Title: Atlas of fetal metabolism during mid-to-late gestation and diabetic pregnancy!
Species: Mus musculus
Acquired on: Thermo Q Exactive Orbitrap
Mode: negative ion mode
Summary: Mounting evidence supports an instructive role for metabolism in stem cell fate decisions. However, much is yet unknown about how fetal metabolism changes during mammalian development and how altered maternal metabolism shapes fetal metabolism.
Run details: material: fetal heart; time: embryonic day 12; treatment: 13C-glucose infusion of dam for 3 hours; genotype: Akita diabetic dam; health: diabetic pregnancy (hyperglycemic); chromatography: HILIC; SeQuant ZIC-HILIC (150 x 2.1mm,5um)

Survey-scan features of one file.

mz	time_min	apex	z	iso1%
242.078	7.23	5.5e4	-	-
407.078	7.23	4.7e4	-	-
128.001	7.23	4.1e4	-	-
222.060	7.23	3.7e4	-	-
880.145	7.28	1.1e5	-	-
387.163	7.28	7.7e4	-	-
179.996	7.28	2.8e4	-	-
202.034	7.28	2.6e4	-	-
272.043	7.28	2.4e4	-	-
309.086	7.33	1.9e5	-	-
143.033	7.33	1.7e5	-	-
368.106	7.33	1.6e5	-	-
190.013	7.33	1.5e5	-	-
146.023	7.33	1.5e5	-	-
181.061	7.33	1.2e5	-	-
123.047	7.33	1.2e5	-	-
755.132	7.33	1.2e5	-	-
370.113	7.33	1.1e5	-	-
124.028	7.33	8.4e4	-	-
432.127	7.33	7.9e4	1	41
366.107	7.33	7.4e4	-	-
402.162	7.33	5.2e4	-	-
311.127	7.33	5.0e4	-	-
262.055	7.33	5.0e4	-	-
88.048	7.33	5.0e4	-	-
379.144	7.33	4.9e4	-	-
632.114	7.33	4.6e4	-	-
88.029	7.33	4.0e4	-	-
652.099	7.33	3.9e4	-	-
105.934	7.33	3.9e4	-	-
438.147	7.33	3.7e4	-	-
104.033	7.33	3.3e4	-	-
232.024	7.33	3.0e4	-	-
440.035	7.33	2.9e4	-	-
118.039	7.38	1.8e5	-	-
180.058	7.38	1.8e5	-	-
310.124	7.38	1.4e5	-	-
369.109	7.38	1.3e5	-	-
90.026	7.38	1.2e5	-	-
74.022	7.38	1.2e5	-	-
112.050	7.38	1.0e5	-	-
182.064	7.38	9.9e4	-	-
145.079	7.38	9.9e4	-	-
511.158	7.38	9.8e4	-	-
636.172	7.38	9.7e4	-	-
167.064	7.38	9.6e4	-	-
149.074	7.38	9.2e4	-	-
145.054	7.38	8.8e4	-	-
912.127	7.38	7.7e4	-	-
211.081	7.38	7.6e4	-	-
313.133	7.38	5.6e4	-	-
395.078	7.38	5.3e4	-	-
316.144	7.38	5.0e4	-	-
372.128	7.38	4.7e4	-	-
507.099	7.38	4.5e4	-	-
371.116	7.38	4.5e4	-	-
334.070	7.38	4.1e4	-	-
343.080	7.38	4.1e4	-	-
103.029	7.38	4.0e4	-	-
144.037	7.38	3.9e4	-	-
95.012	7.38	3.8e4	-	-
152.042	7.38	3.7e4	-	-
228.080	7.38	3.4e4	-	-
312.131	7.38	3.1e4	-	-
83.012	7.38	2.9e4	-	-
328.133	7.43	1.8e5	1	36
116.927	7.43	1.5e5	-	-
105.036	7.43	1.5e5	-	-
276.084	7.43	1.2e5	-	-
173.044	7.43	1.1e5	-	-
73.568	7.43	1.0e5	-	-
114.026	7.43	9.7e4	-	-
180.028	7.43	9.6e4	-	-
146.057	7.43	9.1e4	-	-
391.101	7.43	8.4e4	1	32
115.030	7.43	8.3e4	-	-
436.111	7.43	8.1e4	-	-
120.036	7.43	7.0e4	-	-
291.084	7.43	6.6e4	-	-
121.039	7.43	6.0e4	-	-
277.057	7.43	5.5e4	-	-
667.116	7.43	5.5e4	-	-
808.167	7.43	5.2e4	-	-
184.071	7.43	4.8e4	-	-
273.074	7.43	4.8e4	-	-
110.007	7.43	4.7e4	-	-
72.016	7.43	4.5e4	-	-
359.118	7.43	4.2e4	-	-
417.186	7.43	4.1e4	-	-
136.050	7.43	4.0e4	-	-
358.079	7.43	3.9e4	-	-
380.090	7.43	3.7e4	-	-
73.567	7.43	3.3e4	-	-
73.019	7.43	2.2e4	-	-
113.034	7.49	1.7e5	-	-
317.128	7.49	1.1e5	-	-
248.070	7.49	9.8e4	-	-
102.026	7.49	9.5e4	-	-
145.054	7.49	8.8e4	-	-
165.010	7.49	8.5e4	-	-
